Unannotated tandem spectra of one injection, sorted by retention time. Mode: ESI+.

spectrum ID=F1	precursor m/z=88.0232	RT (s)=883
Peak m/z|I
86.005|0.384
78.001|1.000
//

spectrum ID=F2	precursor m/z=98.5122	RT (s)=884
Peak m/z|I
97.010|0.119
96.109|0.038
96.010|1.000
95.013|0.063
92.947|0.054
90.945|0.093
88.994|0.022
87.052|0.031
87.004|0.833
86.006|0.054
79.996|0.024
77.997|0.026
//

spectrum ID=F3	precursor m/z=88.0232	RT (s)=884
Peak m/z|I
86.006|1.000
77.999|0.651
//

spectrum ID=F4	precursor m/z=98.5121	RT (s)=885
Peak m/z|I
96.009|0.909
95.011|0.070
90.948|0.100
88.006|0.061
87.005|1.000
77.999|0.107
//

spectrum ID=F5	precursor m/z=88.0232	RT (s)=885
Peak m/z|I
88.023|0.122
86.028|0.149
86.006|1.000
85.992|0.197
//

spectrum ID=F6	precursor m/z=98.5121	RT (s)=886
Peak m/z|I
97.009|0.053
96.010|0.853
95.012|0.083
92.100|0.023
90.949|0.103
87.004|1.000
86.006|0.057
77.999|0.026
//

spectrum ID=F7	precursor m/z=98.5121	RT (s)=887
Peak m/z|I
97.008|0.053
96.010|0.822
90.947|0.067
88.024|0.035
88.003|0.044
87.004|1.000
86.007|0.073
77.998|0.123
//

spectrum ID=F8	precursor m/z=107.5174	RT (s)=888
Peak m/z|I
104.016|0.189
95.012|0.230
93.019|0.277
88.964|0.216
88.022|0.203
86.106|0.209
86.006|1.000
78.998|0.142
//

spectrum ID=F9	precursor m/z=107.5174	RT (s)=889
Peak m/z|I
96.010|0.150
95.031|0.300
95.012|1.000
93.025|0.312
92.018|0.181
90.904|0.137
89.942|0.213
88.024|0.162
87.002|0.125
86.007|0.650
78.000|0.213
76.996|0.162
//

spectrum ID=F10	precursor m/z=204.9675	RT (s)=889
Peak m/z|I
201.961|0.625
192.069|0.318
192.039|0.966
191.055|0.420
190.038|0.432
186.959|0.307
185.946|0.386
185.132|0.330
185.063|0.466
181.952|0.500
181.012|0.273
179.000|0.318
178.957|0.432
178.058|0.250
171.028|0.273
169.962|0.386
163.937|0.466
160.017|1.000
154.075|0.261
146.967|0.250
140.062|0.284
137.990|0.409
117.943|0.261
116.997|0.295
114.971|0.920
113.964|0.500
105.927|0.341
84.958|0.398
//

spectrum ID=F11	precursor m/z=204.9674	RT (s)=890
Peak m/z|I
204.969|0.832
201.944|0.161
200.046|0.168
199.970|0.181
198.038|0.174
194.958|0.303
192.041|1.000
191.037|0.155
187.033|0.303
181.954|0.394
181.926|0.155
180.982|0.168
180.964|0.206
178.059|0.155
177.965|0.161
173.034|0.194
172.028|0.200
170.022|0.264
169.071|0.213
163.004|0.181
161.037|0.161
160.193|0.245
160.014|0.161
146.959|0.445
144.066|0.206
142.958|0.232
125.964|0.181
84.960|0.303
//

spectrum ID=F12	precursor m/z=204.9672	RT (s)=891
Peak m/z|I
204.965|0.200
202.061|0.156
201.934|0.265
201.024|0.126
195.934|0.126
193.057|0.148
193.038|0.139
192.039|1.000
188.971|0.148
187.955|0.126
187.064|0.139
186.959|0.109
186.072|0.109
183.037|0.261
181.949|0.174
181.032|0.178
180.988|0.139
178.057|0.252
175.028|0.139
165.043|0.178
163.934|0.139
160.016|0.565
159.975|0.152
158.000|0.139
147.047|0.117
144.002|0.126
128.951|0.170
114.974|0.209
//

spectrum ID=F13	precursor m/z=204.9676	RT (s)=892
Peak m/z|I
204.972|0.170
202.948|0.099
200.959|0.111
193.060|0.103
192.038|1.000
190.066|0.107
189.955|0.099
184.963|0.087
183.033|0.099
181.981|0.087
176.010|0.087
175.041|0.146
169.023|0.095
160.017|0.312
159.969|0.107
158.955|0.126
157.999|0.099
152.062|0.095
146.961|0.091
139.986|0.130
136.951|0.087
133.081|0.170
128.950|0.186
126.055|0.146
125.002|0.083
114.972|0.241
97.962|0.111
84.958|0.111
//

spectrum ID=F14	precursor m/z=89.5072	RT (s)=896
Peak m/z|I
87.004|1.000
86.007|0.055
77.998|0.047
//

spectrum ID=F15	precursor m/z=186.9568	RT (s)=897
Peak m/z|I
182.962|0.105
181.954|1.000
180.912|0.090
179.964|0.090
176.972|0.160
173.970|0.098
163.939|0.676
161.979|0.113
153.957|0.145
146.965|0.207
145.934|0.129
143.954|0.102
135.946|0.289
129.950|0.090
128.955|0.246
124.953|0.090
123.947|0.164
120.956|0.113
119.950|0.164
117.980|0.133
114.972|0.375
108.959|0.191
107.958|0.109
105.934|0.312
97.000|0.094
91.956|0.094
87.928|0.094
76.086|0.117
//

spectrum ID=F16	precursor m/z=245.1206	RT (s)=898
Peak m/z|I
245.118|1.000
243.104|0.433
229.090|0.075
220.016|0.056
213.050|0.066
204.958|0.062
203.070|0.085
201.080|0.066
201.056|0.116
197.065|0.054
194.834|0.075
189.055|0.665
188.048|0.095
185.884|0.068
178.894|0.060
175.075|0.056
175.038|0.114
173.061|0.081
156.035|0.054
155.063|0.058
153.063|0.054
152.063|0.108
147.046|0.062
145.061|0.112
141.069|0.106
133.055|0.068
131.047|0.110
128.061|0.064
//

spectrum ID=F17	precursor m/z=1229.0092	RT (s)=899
Peak m/z|I
1229.013|1.000
1137.331|0.180
1099.493|0.090
1098.973|0.130
1098.000|0.305
1097.001|0.270
1096.921|0.085
1096.849|0.145
1084.530|0.130
1070.833|0.085
1052.358|0.080
1030.624|0.135
1018.658|0.100
984.983|0.345
971.903|0.175
965.977|0.075
964.748|0.065
917.115|0.145
873.980|0.080
872.972|0.270
872.859|0.065
852.958|0.180
760.945|0.150
740.949|0.210
536.910|0.065
259.100|0.080
229.084|0.145
100.039|0.100
//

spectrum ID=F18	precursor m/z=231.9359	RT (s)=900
Peak m/z|I
230.088|1.000
230.058|0.087
229.086|0.056
229.052|0.065
226.958|0.050
214.058|0.108
213.059|0.113
211.925|0.046
203.942|0.050
199.944|0.041
193.915|0.054
187.072|0.056
187.030|0.072
186.935|0.102
169.064|0.050
168.930|0.050
166.077|0.041
161.049|0.063
158.078|0.080
157.065|0.052
156.085|0.041
149.045|0.056
122.058|0.065
119.031|0.054
114.972|0.043
105.077|0.069
92.060|0.056
90.043|0.039
//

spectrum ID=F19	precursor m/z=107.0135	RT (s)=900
Peak m/z|I
100.944|0.069
99.948|0.340
98.946|0.072
97.008|0.090
96.011|0.585
94.012|0.252
90.948|0.146
88.007|0.078
87.005|1.000
86.009|0.115
78.999|0.106
//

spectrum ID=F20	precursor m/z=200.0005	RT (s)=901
Peak m/z|I
192.992|0.130
192.912|0.084
188.050|0.084
181.989|0.151
178.973|0.107
177.984|0.120
177.952|0.107
177.020|0.087
176.975|0.519
176.015|0.134
174.976|0.311
158.964|1.000
158.004|0.214
156.962|0.181
153.954|0.227
146.961|0.254
135.946|0.187
130.994|0.087
128.953|0.258
125.965|0.107
125.000|0.080
114.971|0.659
112.987|0.107
106.991|0.130
100.945|0.094
90.943|0.077
89.938|0.080
79.045|0.087
//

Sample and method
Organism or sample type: Citrus sinensis
Mass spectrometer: maXis 4G
Preparation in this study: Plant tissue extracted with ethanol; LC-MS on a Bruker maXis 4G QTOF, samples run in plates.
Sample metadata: genotype: rootstock: Sour Orange; strain: Parson Brown; hlb disease rating: 3; health: Non-Survivor; material: Leaf
Study: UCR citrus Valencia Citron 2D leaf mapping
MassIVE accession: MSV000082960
